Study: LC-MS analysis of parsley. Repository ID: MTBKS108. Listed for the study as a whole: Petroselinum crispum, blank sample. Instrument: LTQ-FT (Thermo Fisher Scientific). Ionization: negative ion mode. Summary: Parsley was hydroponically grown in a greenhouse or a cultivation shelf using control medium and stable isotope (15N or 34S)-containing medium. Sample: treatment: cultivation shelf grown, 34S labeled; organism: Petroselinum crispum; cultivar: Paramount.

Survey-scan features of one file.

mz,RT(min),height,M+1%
327.098,41.82,8.9e4,17
130.241,41.82,8.2e4,-
612.651,41.82,6.3e4,-
519.215,41.82,5.6e4,34
677.026,41.82,4.9e4,-
747.096,41.82,4.8e4,-
560.326,41.82,4.3e4,-
675.755,41.82,4.0e4,-
673.227,41.82,3.6e4,-
671.257,41.82,3.5e4,-
978.301,41.82,3.3e4,-
846.078,41.82,3.3e4,-
459.115,41.82,3.2e4,-
615.795,41.82,3.0e4,-
717.262,41.82,2.8e4,41
648.064,41.82,2.5e4,-
518.094,41.82,2.4e4,-
559.455,41.82,2.4e4,-
651.131,41.82,2.3e4,54
517.349,41.82,2.2e4,-
516.236,41.82,2.2e4,-
501.163,41.82,2.2e4,-
799.269,41.85,7.8e4,47
652.182,41.85,6.5e4,44
739.211,41.85,6.1e4,38
562.955,41.85,6.1e4,-
652.217,41.85,3.8e4,-
887.248,41.85,3.5e4,-
847.074,41.85,3.2e4,-
654.351,41.85,2.6e4,-
613.696,41.85,2.5e4,-
130.442,41.85,2.3e4,-
520.341,41.85,2.2e4,-
614.744,41.89,6.7e4,-
964.836,41.89,6.6e4,-
962.257,41.89,6.5e4,-
517.721,41.89,6.3e4,-
562.076,41.89,5.9e4,-
959.691,41.89,5.6e4,-
1120.629,41.89,5.5e4,-
845.348,41.89,5.2e4,37
516.977,41.89,5.1e4,-
561.200,41.89,5.0e4,-
1124.128,41.89,4.9e4,-
1127.650,41.89,4.8e4,-
325.088,41.89,4.4e4,-
704.106,41.89,4.3e4,-
837.342,41.89,4.1e4,-
481.137,41.89,4.1e4,-
1122.376,41.89,3.9e4,-
614.196,41.89,3.8e4,-
373.187,41.89,3.4e4,-
482.104,41.89,3.4e4,-
690.967,41.89,3.4e4,-
483.723,41.89,3.3e4,-
1125.886,41.89,3.3e4,-
518.840,41.89,3.3e4,47
1069.381,41.89,3.2e4,-
1015.371,41.89,3.1e4,-
1343.906,41.89,3.1e4,-
479.854,41.89,3.1e4,-
1354.017,41.89,3.0e4,-
845.085,41.89,3.0e4,-
959.343,41.89,2.9e4,-
789.674,41.89,2.8e4,-
651.137,41.89,2.8e4,45
1348.941,41.89,2.7e4,-
562.515,41.89,2.7e4,-
480.495,41.89,2.7e4,-
839.174,41.89,2.6e4,-
655.145,41.89,2.6e4,-
450.507,41.89,2.4e4,-
651.253,41.89,2.4e4,53
1129.419,41.89,2.3e4,-
482.427,41.89,2.3e4,-
847.291,41.89,2.2e4,-
560.763,41.89,2.2e4,-
651.283,41.89,2.2e4,-
751.305,41.93,1.2e5,38
769.221,41.93,1.0e5,28
419.193,41.93,8.8e4,25
893.311,41.93,6.0e4,36
967.429,41.93,5.4e4,-
651.223,41.93,5.4e4,34
977.297,41.93,5.0e4,-
757.257,41.93,4.4e4,46
325.085,41.93,4.2e4,-
835.363,41.93,3.9e4,51
483.074,41.93,3.3e4,-
552.778,41.93,3.1e4,-
650.998,41.93,2.9e4,-
674.488,41.93,2.9e4,-
1381.899,41.93,2.7e4,-
671.970,41.93,2.7e4,-
651.388,41.93,2.6e4,-
1105.529,41.93,2.5e4,-
966.131,41.93,2.4e4,-
731.278,41.93,2.2e4,-
667.189,41.96,9.6e4,27
417.177,41.96,8.2e4,23
589.179,41.96,7.2e4,28
1035.266,41.96,6.8e4,54
690.953,41.96,4.1e4,-
675.152,41.96,4.1e4,-
841.243,41.96,3.6e4,42
871.253,41.96,2.8e4,-
919.311,41.96,2.2e4,-
861.284,42.00,6.9e4,45
923.321,42.00,4.3e4,58
1009.286,42.00,3.4e4,70
427.198,42.00,3.3e4,-
441.198,42.00,3.2e4,-
709.163,42.00,3.0e4,-
909.327,42.00,2.6e4,-
755.278,42.00,2.6e4,-
861.211,42.00,2.3e4,-
253.093,42.00,2.2e4,-
949.300,42.04,6.1e4,48
471.188,42.04,4.8e4,24
829.278,42.04,4.4e4,-
1051.298,42.04,2.7e4,-
805.315,42.04,2.4e4,-
735.227,42.04,2.3e4,-
883.289,42.07,1.0e5,40
719.278,42.07,6.3e4,37
933.231,42.07,5.9e4,52
859.361,42.07,4.1e4,47
473.203,42.07,3.6e4,-
969.326,42.07,2.6e4,47
581.188,42.07,2.5e4,-
500.178,42.10,1.3e5,26
823.194,42.10,8.8e4,39
866.273,42.10,5.6e4,35
454.172,42.10,5.5e4,28
643.224,42.10,5.2e4,43
693.204,42.13,4.8e4,35
783.236,42.13,4.6e4,40
593.209,42.13,4.1e4,29
439.182,42.13,3.9e4,-
579.266,42.13,3.8e4,33
779.313,42.13,3.1e4,46
667.224,42.13,3.0e4,42
557.188,42.16,6.8e4,28
749.194,42.16,3.8e4,33
393.177,42.16,2.2e4,-
499.219,42.19,6.7e4,19
841.205,42.19,6.2e4,43
623.198,42.19,4.2e4,31
655.261,42.19,2.6e4,-
375.166,42.22,7.7e4,18
981.290,42.22,3.8e4,46
709.235,42.22,3.2e4,33
441.177,42.22,2.9e4,21
341.124,42.22,2.7e4,-
463.219,42.22,2.6e4,-
523.167,42.22,2.3e4,36
337.093,42.25,1.0e5,-
829.350,42.25,9.3e4,45
759.293,42.25,5.7e4,40
387.130,42.25,4.3e4,15
519.172,42.25,4.2e4,23
875.392,42.25,3.3e4,61
715.245,42.25,2.8e4,34
1021.247,42.27,9.4e4,50
345.156,42.27,6.2e4,16
947.246,42.27,4.3e4,57
675.193,42.27,3.3e4,47
977.258,42.27,2.6e4,42
655.151,42.27,2.4e4,-
581.318,42.27,2.2e4,38
503.250,42.31,8.6e4,28
915.351,42.31,7.0e4,63
841.350,42.31,5.9e4,34
871.361,42.31,2.8e4,50
637.271,42.31,2.4e4,32
545.151,42.34,8.3e4,25
897.231,42.34,4.8e4,38
431.192,42.34,4.4e4,18
649.235,42.34,3.8e4,27
695.219,42.34,3.0e4,35
583.225,42.37,4.7e4,-
593.282,42.41,1.1e5,31
877.335,42.41,6.7e4,39
791.336,42.41,3.2e4,41
465.234,42.44,9.3e4,19
651.267,42.44,6.5e4,37
873.303,42.44,6.3e4,42
833.346,42.44,3.0e4,60
631.260,42.44,2.5e4,27
1173.296,42.44,2.2e4,71
451.182,42.47,4.3e4,27
959.340,42.47,2.8e4,53
829.314,42.47,2.4e4,53
499.240,42.50,1.1e5,24
461.203,42.50,9.5e4,30
1013.482,42.50,4.6e4,54
613.214,42.50,3.8e4,35
827.205,42.50,3.0e4,41
629.245,42.53,3.5e4,-
771.199,42.53,3.1e4,-
1009.451,42.56,8.5e4,50
543.172,42.56,5.7e4,22
595.224,42.56,4.5e4,32
1095.489,42.56,3.9e4,40
809.287,42.56,3.5e4,37
507.201,42.60,2.3e4,18
725.193,42.66,5.0e4,41
847.325,42.66,3.9e4,-
377.182,42.66,3.6e4,26
479.214,42.66,2.4e4,24
385.114,42.69,1.0e5,23
1069.306,42.69,4.8e4,57
1051.390,42.72,5.7e4,38
463.182,42.72,4.3e4,19
975.300,42.72,3.1e4,47
347.171,42.72,2.6e4,-
897.195,42.72,2.6e4,45
545.188,42.76,5.4e4,35
579.136,42.78,1.3e5,28
591.193,42.78,1.2e5,25
697.365,42.78,3.8e4,28
441.198,42.78,3.2e4,16
1177.385,42.78,2.8e4,58
1074.348,42.78,2.4e4,74
945.289,42.78,2.2e4,-
497.224,42.78,2.2e4,-
1278.413,42.81,8.9e4,71
761.251,42.81,7.7e4,33
383.135,42.81,4.2e4,23
459.151,42.81,3.9e4,-
625.141,42.81,3.9e4,24
1158.370,42.81,3.3e4,66
983.362,42.81,3.3e4,48
1082.411,42.81,3.3e4,44
688.726,42.81,3.1e4,-
584.162,42.81,3.1e4,-
393.177,42.81,2.8e4,33
1179.365,42.84,1.3e5,48
1059.323,42.84,5.6e4,64
433.208,42.84,4.3e4,19
395.192,42.84,3.6e4,19
947.267,42.84,2.3e4,51
1254.430,42.84,2.3e4,-
1093.436,42.87,3.7e4,55
341.124,42.87,3.3e4,22
475.219,42.87,2.9e4,-
1109.374,42.91,1.1e5,61
609.146,42.91,7.4e4,27
913.373,42.91,4.1e4,50
335.171,42.91,3.4e4,18
503.250,42.91,2.9e4,-
825.320,42.91,2.3e4,52
1085.389,42.95,1.2e5,59
859.419,42.95,9.6e4,42
485.224,42.95,5.9e4,20
357.082,42.95,5.1e4,20
453.198,42.95,3.1e4,-
989.331,42.95,3.1e4,59
443.192,42.95,2.9e4,-
499.219,42.99,6.7e4,26
825.210,42.99,3.3e4,33
565.181,42.99,2.5e4,-
591.266,43.02,5.6e4,32
619.188,43.02,2.9e4,27
711.178,43.06,4.4e4,27
1158.369,43.06,3.8e4,-
581.188,43.06,3.2e4,-
688.726,43.09,3.7e4,-
639.157,43.09,3.6e4,41
857.403,43.13,9.8e4,39
521.203,43.13,4.2e4,27
695.229,43.13,4.2e4,32
977.259,43.13,3.3e4,50
1106.411,43.13,2.8e4,71
593.209,43.13,2.2e4,-
839.336,43.19,1.2e5,44
641.302,43.19,6.9e4,26
419.192,43.19,5.6e4,16
771.402,43.19,4.4e4,27
651.267,43.23,5.6e4,38
583.224,43.23,4.0e4,27
379.197,43.23,2.8e4,-
581.318,43.23,2.4e4,-
557.188,43.23,2.2e4,-
473.203,43.27,3.1e4,22
1041.253,43.31,2.8e4,49
414.177,43.31,2.6e4,18
637.141,43.34,4.5e4,33
567.266,43.34,4.3e4,30
695.349,43.34,3.3e4,37
461.239,43.34,2.8e4,21
441.198,43.34,2.3e4,-
395.192,43.38,6.7e4,17
415.161,43.38,5.8e4,18
923.304,43.38,3.7e4,46
631.261,43.38,2.3e4,-
519.172,43.42,6.7e4,20
473.166,43.42,5.5e4,24
393.177,43.42,3.3e4,-
495.208,43.42,2.5e4,-
1044.337,43.42,2.4e4,66
695.183,43.42,2.2e4,-
749.287,43.45,1.1e5,36
771.272,43.45,6.5e4,35
769.256,43.45,5.6e4,31
741.188,43.45,5.3e4,33
829.277,43.45,4.8e4,39
725.268,43.45,3.7e4,39
569.224,43.45,3.6e4,28
665.303,43.45,3.1e4,36
829.314,43.45,3.0e4,50
821.346,43.45,3.0e4,40
501.234,43.49,3.5e4,-
752.167,43.49,2.5e4,31
619.188,43.53,6.5e4,29
787.210,43.53,3.0e4,45
809.309,43.53,2.7e4,47
569.245,43.56,7.5e4,25
355.104,43.56,6.2e4,-
851.355,43.56,5.1e4,37
545.224,43.56,3.2e4,28
717.261,43.56,2.9e4,45
1001.531,43.56,2.8e4,61
705.224,43.60,1.1e5,32
1074.347,43.60,3.8e4,59
691.246,43.60,3.5e4,31
361.150,43.60,2.6e4,28
651.193,43.60,2.6e4,32
613.214,43.64,1.2e5,24
699.179,43.64,6.1e4,29
923.320,43.64,2.9e4,56
451.182,43.64,2.8e4,-
535.182,43.67,3.1e4,31
349.187,43.71,2.8e4,-
565.193,43.75,9.8e4,30
581.188,43.75,2.5e4,37
688.224,43.78,8.1e4,32
299.079,43.78,4.7e4,17
343.068,43.78,3.6e4,17
1032.301,43.82,3.2e4,51
433.114,43.82,2.9e4,27
715.376,43.82,2.4e4,35
375.166,43.85,9.6e4,16
857.403,43.85,9.4e4,36
764.240,43.85,9.3e4,38
718.235,43.85,3.7e4,-
673.235,43.85,3.6e4,30
633.240,43.85,3.0e4,34
1062.312,43.85,2.6e4,47
465.271,43.85,2.2e4,-
431.156,43.89,5.1e4,21
761.266,43.89,5.0e4,39
762.225,43.89,2.2e4,-
467.120,43.93,9.0e4,23
441.198,43.93,3.9e4,-
693.260,43.93,2.3e4,-
583.334,43.96,4.3e4,-
485.224,43.96,2.3e4,-
609.146,44.00,4.1e4,30
857.200,44.00,3.2e4,42
547.167,44.00,2.2e4,-
609.219,44.04,4.6e4,-
725.267,44.07,4.0e4,43
755.183,44.07,3.9e4,29
765.319,44.07,2.3e4,28
1017.440,44.07,2.3e4,54
1069.306,44.07,2.2e4,50
709.272,44.10,6.4e4,-
483.209,44.10,3.7e4,27
373.187,44.14,5.3e4,23
859.419,44.14,4.0e4,52
945.419,44.14,3.9e4,42
795.163,44.14,3.1e4,38
547.204,44.14,2.8e4,28
417.177,44.18,1.0e5,-
835.361,44.18,8.2e4,37
695.146,44.18,6.2e4,40
877.298,44.21,5.0e4,48
631.225,44.21,4.6e4,39
871.382,44.21,3.6e4,45
1093.364,44.21,3.4e4,51
710.276,44.21,2.4e4,-
549.219,44.21,2.3e4,-
383.135,44.25,4.8e4,20
465.198,44.25,4.4e4,23
420.196,44.25,2.9e4,-
1163.370,44.25,2.9e4,40
905.367,44.28,7.6e4,44
463.088,44.28,3.4e4,29
1019.457,44.28,3.0e4,-
587.198,44.28,2.9e4,-
697.272,44.28,2.3e4,35
613.250,44.32,5.6e4,31
651.267,44.32,5.0e4,30
805.350,44.32,2.5e4,39
603.157,44.35,4.2e4,-
881.367,44.35,4.0e4,40
927.409,44.35,3.7e4,39
477.198,44.35,3.3e4,24
951.372,44.35,2.9e4,48
